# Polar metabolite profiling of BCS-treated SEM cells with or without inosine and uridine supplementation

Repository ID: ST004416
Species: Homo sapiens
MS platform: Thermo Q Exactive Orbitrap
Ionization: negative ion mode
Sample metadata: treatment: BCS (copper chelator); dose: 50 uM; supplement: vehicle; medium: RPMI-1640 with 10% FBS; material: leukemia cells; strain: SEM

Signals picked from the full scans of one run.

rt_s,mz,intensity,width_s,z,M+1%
205,178.988,9.7e5,21,-,-
205,198.014,9.4e5,17,-,-
206,138.944,1.4e6,25,-,-
206,151.995,1.3e6,23,-,-
206,155.990,1.2e6,14,-,-
207,198.986,1.4e6,10,-,-
207,80.980,9.6e5,11,-,-
208,246.985,1.4e6,28,-,-
208,231.995,1.3e6,7,-,-
212,176.018,1.4e6,8,-,-
212,83.991,1.1e6,9,-,-
213,141.986,1.5e6,11,-,-
213,139.031,1.4e6,23,-,-
215,242.005,1.3e6,20,-,-
218,142.964,1.5e6,7,-,-
220,123.010,1.5e6,7,-,-
224,205.983,1.4e6,13,-,-
225,152.986,1.4e6,9,-,-
228,177.003,1.4e6,8,-,-
231,230.995,1.5e6,11,-,-
232,76.748,1.3e6,18,-,-
235,218.991,1.5e6,9,-,-
236,80.980,1.4e6,9,-,-
241,155.990,1.5e6,10,-,-
244,199.991,1.2e6,8,-,-
247,88.218,1.4e6,17,-,-
255,200.984,1.3e6,13,-,-
256,151.995,1.4e6,11,-,-
258,171.997,1.1e6,11,-,-
262,76.748,1.2e6,11,-,-
267,129.021,1.5e6,8,-,-
273,310.977,1.5e6,11,-,-
273,151.995,1.5e6,18,-,-
278,218.991,1.6e6,18,-,-
278,178.988,1.4e6,17,-,-
284,170.993,1.4e6,14,-,-
287,258.025,1.4e6,7,-,-
287,138.944,1.4e6,10,-,-
287,126.969,1.2e6,24,-,-
289,215.988,1.4e6,9,-,-
292,379.007,1.4e6,22,-,-
294,148.995,1.1e6,8,-,-
294,108.004,9.2e5,7,-,-
294,200.984,8.4e5,24,-,-
296,173.027,8.4e5,8,-,-
296,88.108,7.3e5,5,-,-
297,593.982,1.1e6,36,-,-
297,822.913,7.9e5,35,-,-
298,241.974,1.3e6,8,-,-
298,151.995,7.4e5,16,-,-
300,99.009,1.4e6,12,-,-
301,814.921,1.2e6,24,-,-
301,154.059,7.0e5,16,-,-
302,152.986,1.5e6,24,-,-
302,595.981,1.5e6,16,-,-
302,109.984,7.6e5,12,-,-
302,88.218,5.4e5,31,-,-
304,325.185,1.0e6,36,-,-
304,277.943,8.4e5,23,-,-
304,228.008,7.1e5,13,-,-
304,380.985,6.2e5,25,-,-
305,311.169,1.1e6,17,-,-
305,492.932,9.3e5,27,-,-
305,228.951,8.4e5,35,-,-
305,641.945,6.6e5,17,-,-
305,126.987,4.8e5,12,-,-
306,189.980,7.0e5,31,-,-
306,88.108,6.1e5,50,-,-
307,94.981,1.2e6,18,-,-
307,625.950,1.1e6,42,-,-
308,310.977,8.4e5,16,-,-
309,167.989,8.8e5,35,-,-
311,258.028,5.7e5,7,-,-
312,410.959,9.0e5,50,-,-
312,76.748,5.2e5,8,-,-
314,292.964,1.1e6,16,-,-
314,584.976,8.5e5,35,-,-
314,707.143,7.7e5,9,-,-
315,175.983,8.2e5,25,-,-
316,197.978,1.0e6,25,-,-
317,159.031,8.2e5,25,-,-
317,283.264,6.9e5,9,-,-
317,184.023,6.7e5,14,-,-
317,176.985,5.8e5,9,-,-
319,108.004,8.3e5,9,-,-
320,200.014,6.7e5,38,-,-
321,141.021,1.1e6,21,-,-
321,178.993,6.1e5,18,-,-
322,94.996,1.0e6,15,-,-
322,164.019,5.7e5,15,-,-
322,233.977,5.6e5,29,-,-
323,257.955,1.4e6,13,-,-
323,395.021,1.3e6,13,-,-
323,258.011,1.1e6,14,-,-
323,394.748,1.0e6,8,-,-
323,257.867,9.6e5,8,-,-
323,377.053,7.0e5,17,-,-
323,168.046,6.4e5,12,-,-
324,152.986,1.3e6,23,-,-
324,152.986,1.2e6,18,-,-
